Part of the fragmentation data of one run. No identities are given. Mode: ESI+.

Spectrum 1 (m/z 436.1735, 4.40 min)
dominant, > 50 %: m/z 179.070 197.080
intermediate, 10–50 %: m/z 151.075 161.062 180.073
minor, ≤ 10 %: m/z 81.070 85.028 109.065 133.064 145.049 162.058 169.088 198.090 239.090

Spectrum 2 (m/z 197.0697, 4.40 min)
dominant, > 50 %: m/z 81.071
intermediate, 10–50 %: m/z 77.038 79.055 105.069
minor, ≤ 10 %: m/z 67.052 83.048 93.074 95.048 95.084 103.051 123.077 133.068 151.078 161.061

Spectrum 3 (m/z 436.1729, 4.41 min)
dominant, > 50 %: m/z 179.071
intermediate, 10–50 %: m/z 151.075 161.060 180.074 197.080
minor, ≤ 10 %: m/z 81.070 85.028 109.066 127.039 133.063 145.050 152.078 198.083 239.087

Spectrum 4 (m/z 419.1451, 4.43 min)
dominant, > 50 %: m/z 179.070 197.081
intermediate, 10–50 %: m/z 81.070 151.075 161.060 198.083
minor, ≤ 10 %: m/z 109.064 133.064 135.079 152.080 162.063 169.084 180.073 239.094

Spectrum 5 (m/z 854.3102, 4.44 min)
dominant, > 50 %: m/z 197.080 257.102 436.181
intermediate, 10–50 %: m/z 179.071 239.094 258.101 419.152 437.181 437.244
minor, ≤ 10 %: m/z 180.084 198.095 240.096 341.112 341.185

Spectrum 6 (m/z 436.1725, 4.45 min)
dominant, > 50 %: m/z 179.070 197.080
intermediate, 10–50 %: m/z 151.075 180.073
minor, ≤ 10 %: m/z 81.069 85.029 109.064 133.066 145.049 161.059 162.065 169.082 198.083 239.090

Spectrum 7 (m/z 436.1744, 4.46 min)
dominant, > 50 %: m/z 179.069 197.079
intermediate, 10–50 %: m/z 151.075 161.061 180.073
minor, ≤ 10 %: m/z 81.070 85.029 109.065 127.039 133.065 145.051 152.080 198.082 239.090

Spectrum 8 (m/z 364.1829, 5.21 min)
dominant, > 50 %: m/z 121.102
intermediate, 10–50 %: m/z 93.073 123.117 139.113 149.098 167.105
minor, ≤ 10 %: m/z 81.070 85.025 95.084 97.031 111.083 122.102 125.057 145.052

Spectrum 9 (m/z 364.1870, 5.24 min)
dominant, > 50 %: m/z 121.101
intermediate, 10–50 %: m/z 81.068 93.070 95.083 123.114 139.114 149.095 167.107
minor, ≤ 10 %: m/z 85.027 91.048 97.031 99.046 122.104 123.140

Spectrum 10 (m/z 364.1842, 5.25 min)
dominant, > 50 %: m/z 121.100
intermediate, 10–50 %: m/z 81.069 93.071 95.085 123.116 139.112 145.045 149.096 167.107
minor, ≤ 10 %: m/z 75.041 85.026 122.107 124.115 185.114

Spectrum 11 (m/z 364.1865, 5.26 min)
dominant, > 50 %: m/z 121.101
intermediate, 10–50 %: m/z 75.043 81.068 85.028 93.069 95.087 111.080 123.117 139.111 149.098 167.107 204.877
minor, ≤ 10 %: m/z 107.083 122.107

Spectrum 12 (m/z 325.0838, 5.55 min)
dominant, > 50 %: m/z 163.039
intermediate, 10–50 %: m/z 81.071 95.086 107.087 164.042
minor, ≤ 10 %: m/z 85.029 97.027 105.068 108.093 117.052 121.099 122.111 135.119 147.116

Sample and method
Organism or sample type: Eremophila abietina
MS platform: micrOTOF-Q II
Setting: eremean
Phylogenetic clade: h11
Material: leaf extract
Title: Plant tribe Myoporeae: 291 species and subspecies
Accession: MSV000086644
